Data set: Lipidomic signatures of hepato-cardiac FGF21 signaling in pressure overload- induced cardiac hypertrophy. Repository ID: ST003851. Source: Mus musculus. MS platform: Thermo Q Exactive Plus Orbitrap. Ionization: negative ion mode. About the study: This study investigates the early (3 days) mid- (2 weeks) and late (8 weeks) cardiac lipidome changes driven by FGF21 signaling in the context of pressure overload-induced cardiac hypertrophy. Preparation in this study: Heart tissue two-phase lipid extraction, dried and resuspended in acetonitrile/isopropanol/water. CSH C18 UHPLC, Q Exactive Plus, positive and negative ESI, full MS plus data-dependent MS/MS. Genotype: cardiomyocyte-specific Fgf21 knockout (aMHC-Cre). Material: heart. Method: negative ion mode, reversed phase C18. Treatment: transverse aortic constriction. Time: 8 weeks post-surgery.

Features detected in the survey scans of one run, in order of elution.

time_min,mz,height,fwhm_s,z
5.68,302.8652,7.5e4,11,-
5.68,784.5503,6.4e4,7,-
5.68,321.0180,6.1e4,16,-
5.70,336.8562,3.7e5,13,-
5.70,201.8581,3.6e5,13,-
5.70,334.8554,3.0e5,13,-
5.70,245.8242,3.0e5,13,-
5.70,258.9007,2.4e5,13,-
5.70,822.5301,2.2e5,9,1
5.70,861.5866,1.7e5,9,-
5.70,216.8531,1.4e5,13,-
5.70,217.8776,1.4e5,12,-
5.70,773.5365,1.0e5,5,-
5.70,247.8237,8.4e4,14,-
5.70,161.9124,7.9e4,13,-
5.70,247.8921,6.7e4,12,-
5.70,241.8251,6.3e4,11,-
5.70,368.9994,6.2e4,19,-
5.71,198.9034,2.5e5,11,-
5.71,178.8577,1.2e5,10,-
5.71,926.5929,1.1e5,7,1
5.71,204.8781,8.1e4,14,-
5.71,182.8605,8.0e4,12,-
5.72,847.5347,1.9e5,6,-
5.72,243.9057,1.8e5,13,-
5.72,227.9065,1.1e5,13,-
5.72,171.8841,9.4e4,11,-
5.72,215.8453,8.6e4,13,-
5.72,201.8790,7.1e4,13,-
5.72,176.8582,6.9e4,7,-
5.72,274.8960,6.4e4,11,-
5.72,180.8548,5.8e4,9,-
5.74,198.8635,1.7e5,13,-
5.74,192.9884,9.5e4,84,-
5.74,491.3417,7.8e4,4,-
5.74,335.0137,6.2e4,23,-
5.74,862.5894,6.2e4,7,-
5.74,206.8500,6.1e4,13,-
5.75,820.5508,2.6e5,5,1
5.75,733.5027,1.2e5,17,1
